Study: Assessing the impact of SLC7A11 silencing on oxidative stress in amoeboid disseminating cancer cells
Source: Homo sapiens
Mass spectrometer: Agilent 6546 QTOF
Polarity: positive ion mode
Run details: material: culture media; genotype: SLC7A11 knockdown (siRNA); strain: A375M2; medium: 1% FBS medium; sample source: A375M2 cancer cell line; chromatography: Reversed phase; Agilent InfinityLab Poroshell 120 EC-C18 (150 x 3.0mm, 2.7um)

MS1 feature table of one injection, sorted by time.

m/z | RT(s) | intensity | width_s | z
539.441 | 8 | 1.4e4 | 5 | -
741.417 | 8 | 9.3e3 | 5 | -
428.223 | 8 | 6.8e3 | 5 | -
574.457 | 10 | 1.5e4 | 5 | -
122.070 | 11 | 1.5e4 | 4 | -
282.903 | 11 | 1.2e4 | 3 | -
534.383 | 11 | 6.0e3 | 4 | -
140.916 | 12 | 2.9e4 | 12 | -
110.008 | 12 | 1.9e4 | 23 | -
344.873 | 12 | 1.8e4 | 5 | -
339.371 | 12 | 1.7e4 | 6 | 1
474.830 | 12 | 8.7e3 | 5 | -
458.850 | 12 | 8.5e3 | 5 | -
328.896 | 12 | 8.3e3 | 5 | -
599.361 | 12 | 7.0e3 | 9 | 1
143.996 | 13 | 1.6e4 | 11 | -
128.018 | 13 | 1.4e4 | 7 | -
162.973 | 13 | 1.1e4 | 4 | -
100.956 | 13 | 6.5e3 | 15 | -
126.967 | 13 | 6.4e3 | 14 | -
140.001 | 19 | 1.2e4 | 22 | -
186.006 | 21 | 1.0e4 | 20 | -
627.647 | 21 | 9.9e3 | 18 | 1
649.628 | 21 | 6.0e3 | 11 | 1
136.930 | 23 | 3.0e4 | 7 | -
124.086 | 24 | 8.0e3 | 23 | -
160.180 | 26 | 1.9e4 | 18 | 1
143.153 | 29 | 1.1e4 | 15 | -
120.935 | 30 | 2.4e4 | 8 | -
204.887 | 30 | 1.0e4 | 10 | -
101.949 | 37 | 2.2e4 | 9 | -
298.868 | 38 | 2.1e4 | 18 | -
174.877 | 38 | 8.2e3 | 15 | -
282.891 | 39 | 8.6e3 | 18 | -
252.863 | 39 | 7.6e3 | 17 | -
450.807 | 40 | 8.7e3 | 19 | -
304.885 | 40 | 6.4e3 | 18 | -
236.898 | 41 | 4.1e4 | 33 | -
117.930 | 41 | 1.8e4 | 19 | -
116.940 | 42 | 3.6e4 | 41 | -
126.935 | 42 | 1.5e4 | 18 | -
109.942 | 42 | 6.6e3 | 12 | -
258.880 | 42 | 6.4e3 | 22 | -
434.842 | 43 | 1.1e4 | 35 | -
218.888 | 43 | 7.2e3 | 36 | -
233.890 | 44 | 6.4e3 | 12 | -
302.890 | 45 | 2.1e4 | 29 | -
226.896 | 45 | 7.6e3 | 28 | -
626.767 | 45 | 6.6e3 | 34 | -
255.943 | 45 | 6.2e3 | 27 | -
428.826 | 46 | 2.4e4 | 36 | -
218.909 | 46 | 9.7e3 | 24 | -
118.946 | 46 | 9.3e3 | 22 | -
201.101 | 47 | 6.2e3 | 29 | -
510.823 | 49 | 6.0e3 | 27 | -
200.928 | 50 | 2.3e4 | 27 | -
200.937 | 50 | 6.2e3 | 33 | -
414.838 | 51 | 2.9e4 | 24 | 1
228.922 | 51 | 1.3e4 | 21 | -
152.907 | 51 | 6.0e3 | 24 | -
246.933 | 52 | 4.4e4 | 26 | 1
207.922 | 52 | 1.3e4 | 26 | -
612.780 | 52 | 8.5e3 | 25 | -
402.858 | 53 | 6.4e3 | 27 | -
314.877 | 54 | 1.1e4 | 26 | -
296.915 | 54 | 6.4e3 | 23 | -
788.741 | 54 | 6.0e3 | 26 | -
398.872 | 55 | 2.9e4 | 26 | -
198.917 | 55 | 1.2e4 | 26 | -
396.827 | 55 | 8.8e3 | 27 | -
396.884 | 55 | 7.3e3 | 16 | -
278.905 | 56 | 1.2e4 | 26 | -
358.880 | 56 | 1.1e4 | 21 | -
420.854 | 56 | 9.7e3 | 28 | -
574.833 | 57 | 1.2e4 | 33 | -
619.753 | 57 | 7.6e3 | 31 | -
596.815 | 57 | 6.3e3 | 29 | -
590.800 | 59 | 1.8e4 | 25 | -
766.763 | 59 | 9.3e3 | 31 | -
196.916 | 60 | 1.4e4 | 35 | -
443.791 | 60 | 7.2e3 | 31 | -
418.874 | 62 | 6.3e3 | 23 | -
239.965 | 63 | 1.2e4 | 39 | 1
202.923 | 66 | 1.2e4 | 36 | -
412.860 | 68 | 3.5e4 | 34 | 1
214.926 | 68 | 1.8e4 | 14 | -
610.804 | 68 | 1.1e4 | 32 | -
427.825 | 68 | 9.8e3 | 31 | -
418.878 | 68 | 7.0e3 | 27 | -
604.789 | 69 | 1.2e4 | 36 | -
750.794 | 69 | 6.2e3 | 29 | -
405.844 | 70 | 1.7e4 | 50 | -
574.835 | 70 | 9.3e3 | 11 | -
410.816 | 70 | 6.6e3 | 39 | -
394.849 | 70 | 6.3e3 | 35 | -
786.766 | 71 | 8.9e3 | 21 | -
750.799 | 71 | 6.8e3 | 19 | -
126.054 | 72 | 1.4e4 | 74 | -
594.839 | 72 | 7.8e3 | 20 | -
603.786 | 72 | 6.7e3 | 36 | -
770.801 | 72 | 6.6e3 | 17 | -
252.142 | 74 | 1.6e4 | 111 | -
1132.674 | 76 | 7.7e3 | 13 | -
552.854 | 77 | 2.7e4 | 75 | -
923.006 | 77 | 6.1e3 | 104 | -
728.816 | 79 | 1.1e4 | 39 | -
1118.691 | 80 | 6.2e3 | 58 | -
922.004 | 81 | 2.5e4 | 112 | -
933.730 | 81 | 7.3e3 | 29 | -
757.769 | 82 | 8.7e3 | 32 | -
1056.783 | 83 | 8.3e3 | 27 | -
904.793 | 83 | 6.2e3 | 14 | -
581.807 | 84 | 2.4e4 | 34 | -
178.974 | 84 | 1.2e4 | 38 | -
1270.693 | 84 | 1.0e4 | 33 | -
880.820 | 85 | 1.1e4 | 29 | -
110.939 | 85 | 1.0e4 | 38 | -
1078.763 | 86 | 2.4e4 | 35 | 1
1254.727 | 86 | 1.7e4 | 29 | 1
1430.689 | 86 | 8.7e3 | 27 | 1
726.838 | 87 | 3.6e4 | 43 | 1
528.895 | 87 | 2.5e4 | 31 | -
704.858 | 87 | 1.5e4 | 26 | -
1080.742 | 87 | 9.0e3 | 24 | -
904.780 | 87 | 8.7e3 | 38 | 1
1468.635 | 88 | 1.1e4 | 44 | 1
1109.694 | 88 | 8.8e3 | 22 | -
728.820 | 88 | 8.7e3 | 21 | -
1094.730 | 89 | 2.2e4 | 39 | -
1452.669 | 89 | 1.1e4 | 40 | 1
158.968 | 90 | 4.7e4 | 66 | -
902.800 | 90 | 2.6e4 | 40 | 1
160.964 | 90 | 1.1e4 | 32 | -
198.961 | 91 | 2.2e4 | 7 | -
159.963 | 91 | 1.4e4 | 39 | -
742.805 | 94 | 4.0e4 | 61 | -
918.768 | 94 | 2.6e4 | 49 | -
567.846 | 94 | 6.8e3 | 66 | -
1292.672 | 95 | 1.7e4 | 49 | -
1276.706 | 95 | 1.7e4 | 39 | -
568.845 | 97 | 7.0e3 | 62 | -
1080.742 | 98 | 6.6e3 | 21 | -
1116.709 | 99 | 2.3e4 | 60 | -
1100.743 | 99 | 1.8e4 | 52 | 1
1468.665 | 100 | 6.0e3 | 6 | -
924.781 | 102 | 1.9e4 | 63 | -
1298.687 | 102 | 7.1e3 | 58 | -
1308.639 | 105 | 7.5e3 | 63 | 1
748.819 | 108 | 1.8e4 | 74 | 1
1298.706 | 108 | 6.8e3 | 15 | -
1490.614 | 109 | 7.6e3 | 61 | 1
940.747 | 111 | 2.3e4 | 70 | -
356.892 | 113 | 1.1e4 | 94 | -
1314.653 | 113 | 1.0e4 | 48 | -
1122.724 | 113 | 8.1e3 | 69 | 1
551.867 | 113 | 6.9e3 | 66 | -
1132.677 | 114 | 1.1e4 | 64 | -
764.785 | 116 | 2.6e4 | 88 | -
394.872 | 116 | 1.0e4 | 51 | -
1138.690 | 116 | 9.9e3 | 26 | -
956.715 | 117 | 1.4e4 | 69 | -
396.895 | 118 | 2.7e4 | 67 | 1
946.764 | 118 | 8.7e3 | 61 | -
375.904 | 120 | 1.2e4 | 94 | -
121.050 | 122 | 3.4e4 | 71 | -
572.857 | 122 | 2.5e4 | 84 | -
1138.690 | 123 | 1.2e4 | 27 | -
372.869 | 124 | 3.2e4 | 94 | -
406.852 | 125 | 2.2e4 | 57 | 1
588.823 | 126 | 3.5e4 | 61 | -
962.729 | 126 | 1.1e4 | 51 | -
770.800 | 126 | 9.1e3 | 55 | -
198.961 | 127 | 1.7e4 | 28 | -
1330.616 | 127 | 7.7e3 | 32 | 1
780.752 | 128 | 1.6e4 | 57 | -
594.839 | 128 | 1.0e4 | 54 | -
1154.658 | 129 | 7.4e3 | 43 | -
392.883 | 133 | 8.2e3 | 95 | -
196.915 | 134 | 1.5e4 | 26 | -
123.054 | 134 | 7.8e3 | 59 | -
176.979 | 137 | 1.8e4 | 25 | -
984.708 | 137 | 6.1e3 | 30 | -
220.934 | 138 | 4.2e4 | 57 | -
552.866 | 140 | 6.9e3 | 25 | -
610.805 | 141 | 1.6e4 | 42 | -
214.926 | 144 | 1.8e4 | 14 | -
770.808 | 146 | 6.3e3 | 15 | -
786.766 | 147 | 1.2e4 | 50 | -
398.873 | 148 | 7.7e3 | 42 | -
211.143 | 149 | 7.3e3 | 92 | -
626.776 | 149 | 6.1e3 | 10 | -
202.923 | 151 | 1.7e4 | 49 | -
418.877 | 151 | 1.2e4 | 44 | -
394.849 | 151 | 8.5e3 | 42 | -
230.889 | 152 | 1.3e4 | 44 | -
218.938 | 152 | 1.1e4 | 56 | -
802.732 | 152 | 8.8e3 | 42 | -
978.692 | 152 | 7.3e3 | 42 | -
590.802 | 152 | 6.2e3 | 52 | -
412.860 | 153 | 4.4e4 | 47 | 1
